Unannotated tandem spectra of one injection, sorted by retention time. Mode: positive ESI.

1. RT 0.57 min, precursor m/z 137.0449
over 25%: 137.0431
5 to 25%: 100.9893	104.0306	107.0360	111.0401	113.0364

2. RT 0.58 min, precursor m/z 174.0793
over 25%: 174.0808
5 to 25%: 87.0397	114.9695	125.0707	132.0013	151.0208	155.0740

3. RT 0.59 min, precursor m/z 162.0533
over 25%: 162.0552
5 to 25%: 97.0588	102.0390	112.9526	115.1286	140.0667	143.0722	150.0128

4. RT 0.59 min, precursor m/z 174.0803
over 25%: 174.0811
5 to 25%: 87.0424	143.0834	150.0173	155.1169
up to 5%: 81.0298	132.0039	147.0271	156.9733

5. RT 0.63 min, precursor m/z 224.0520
over 25%: 162.0549
5 to 25%: 97.9657	116.0497	133.0493	134.0575	137.0690	141.9616	149.0530	160.0447	163.0569	164.0291	171.0664	173.1059	199.9980	206.0487	206.0780	207.0468	207.0862

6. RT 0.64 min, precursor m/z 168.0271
over 25%: 89.0592	151.0949	168.0282
5 to 25%: 117.9672	122.0217	136.0393	137.0184	144.9852	156.9279
up to 5%: 131.0027	147.0003

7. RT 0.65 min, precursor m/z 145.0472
over 25%: 114.0393	115.0392	116.9746	117.9824	121.0346	126.0361	133.0249	145.0496
5 to 25%: 93.0292	99.0432	127.0332	127.9987	142.0511

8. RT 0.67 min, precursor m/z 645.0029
over 25%: 136.9284	152.0574	162.0862	220.0749	256.1249	263.0599	296.9229	317.0514	363.0934	420.1418	429.1281	436.0978	440.9940	500.9913	574.4629	597.9664	624.1090	626.2900

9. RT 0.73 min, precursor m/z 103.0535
over 25%: 103.0526
5 to 25%: 102.0108

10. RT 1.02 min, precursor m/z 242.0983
over 25%: 242.1007
5 to 25%: 113.9593	121.0661	125.0668	127.0510	146.0940	147.0790	169.0784	181.0960	223.1036	224.0618
up to 5%: 117.9966	137.0590	196.0163	197.1304	206.0455	231.0714

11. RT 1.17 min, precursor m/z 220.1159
over 25%: 220.1174
5 to 25%: 90.0533	124.0740	184.0856	184.0985	202.1068
up to 5%: 116.0327	125.0779	142.0910	153.0641	158.1196	159.1188	175.0335	178.1203	203.1133	209.0237	210.0420	212.9659

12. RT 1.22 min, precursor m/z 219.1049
over 25%: 90.0519	184.0934	202.1095	217.1035	219.1085
5 to 25%: 86.0498	87.0798	96.0389	116.0347	120.0260	124.0751	131.0623	142.0855	162.0653	175.0698	178.9121	194.9424

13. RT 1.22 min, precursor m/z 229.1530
over 25%: 116.9702	123.9447	145.9321	152.0540	174.0021	182.9846	183.1492	186.9571	198.8139	210.1082	229.1515
5 to 25%: 153.9545	163.9385	166.0587	182.0770	194.1227	195.0315	219.0214

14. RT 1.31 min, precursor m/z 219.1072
over 25%: 202.1052	217.1041	219.1055
5 to 25%: 90.0524	103.0744	130.9767	130.9997	181.0417	212.9514

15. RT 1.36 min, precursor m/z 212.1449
over 25%: 195.1217
5 to 25%: 89.0570	133.0831	147.1171	196.1249
up to 5%: 107.0695	125.9831	129.9818	138.9590	143.9967	170.0986	177.1093	195.0161	195.0856	199.0724

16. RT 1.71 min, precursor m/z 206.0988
over 25%: 146.0590	188.0708
5 to 25%: 99.9356	111.0476	118.0636	124.0866	142.0606	143.0702	144.0776	147.0620	159.0911	166.9593	170.0653	189.0731
up to 5%: 130.0620	146.0355	163.0027	194.9986

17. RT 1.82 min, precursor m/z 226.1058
over 25%: 226.1031
5 to 25%: 97.0641	112.0405	126.0529	140.9937	145.0766	145.9318	148.9480	158.9534	178.9285	201.8648	208.0654	209.1153	224.1274
up to 5%: 181.1070	181.9465	197.0880	207.1047

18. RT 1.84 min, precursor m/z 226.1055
over 25%: 226.1059
5 to 25%: 113.9650	117.9789	126.0529	128.1034	128.9523	142.9561	163.0480	165.9787	174.9933	184.9501	197.0864	207.0480	207.1064	207.1582	209.1234	224.0814
up to 5%: 142.9165

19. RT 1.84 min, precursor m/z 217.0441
over 25%: 93.0713	96.0437	121.0536	122.0645	130.0829	148.0667	152.0707	158.9244	176.9286	194.9443	199.1023	217.0414

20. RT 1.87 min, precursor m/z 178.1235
over 25%: 178.1200
5 to 25%: 91.0518	96.9374	114.9672	119.0470	138.9651	144.9792	153.0300
up to 5%: 82.0359

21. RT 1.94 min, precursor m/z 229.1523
over 25%: 86.0948	116.0705	229.1556
5 to 25%: 85.1079	117.0791	117.9603	143.0372	163.9374	186.9550	198.0046
up to 5%: 95.0861	98.9847	128.9504	154.9626	181.9544	183.0661	224.0500	227.1047

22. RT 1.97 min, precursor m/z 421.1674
over 25%: 421.1696
5 to 25%: 127.0395	147.1093	160.0972	164.0715	188.0343	196.0996	214.0735	242.9517	270.0153	273.1251	290.0847	297.2034	314.1192	343.0018	369.4108	381.1849	411.0230

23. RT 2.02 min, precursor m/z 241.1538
over 25%: 89.0591	90.0627	134.0873
5 to 25%: 87.0412	103.0704	108.0736	133.0847	135.0913	147.9810	154.1216	178.1131	183.0071	195.1228	196.1196	223.1067	224.0932	239.1536	241.1520

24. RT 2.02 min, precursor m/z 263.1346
over 25%: 261.1305	263.1349

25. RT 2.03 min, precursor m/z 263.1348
over 25%: 261.1283
5 to 25%: 263.1342
up to 5%: 261.0897

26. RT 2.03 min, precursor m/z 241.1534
over 25%: 89.0589	90.0623	133.0843	134.0890
5 to 25%: 152.0962	178.1127	181.0690	234.1002	239.1456	241.1534
up to 5%: 87.0501	95.0525	134.0612	184.9620	195.1185	222.1401	223.1058	224.0654

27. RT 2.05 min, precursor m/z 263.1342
over 25%: 261.1296	263.1348

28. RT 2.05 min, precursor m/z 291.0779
over 25%: 289.0874	291.0823
5 to 25%: 136.0726	177.0404	178.9674	194.0722	208.0988	216.0026	221.0513	222.0182	225.0780	227.1987	231.0924	247.1005	249.0420	265.0917	273.1183	288.7034

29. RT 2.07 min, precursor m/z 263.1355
over 25%: 261.1297
5 to 25%: 263.1327
up to 5%: 84.0814	130.0670	179.0754	224.1123	261.0031

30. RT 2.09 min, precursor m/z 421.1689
over 25%: 421.1689
5 to 25%: 109.0656	124.0379	145.1009	158.0569	215.9256	248.1006	287.0583	291.1795	291.2115	303.1600	320.8469	324.1359	330.6766	332.2268	337.1725	341.0829	347.1302

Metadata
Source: Homo sapiens
Acquired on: maXis
Study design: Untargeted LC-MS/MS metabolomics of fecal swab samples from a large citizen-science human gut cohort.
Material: feces
Clinical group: unhealthy (not otherwise specified)
Extract: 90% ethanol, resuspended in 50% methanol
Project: AmericanGut3K dataset
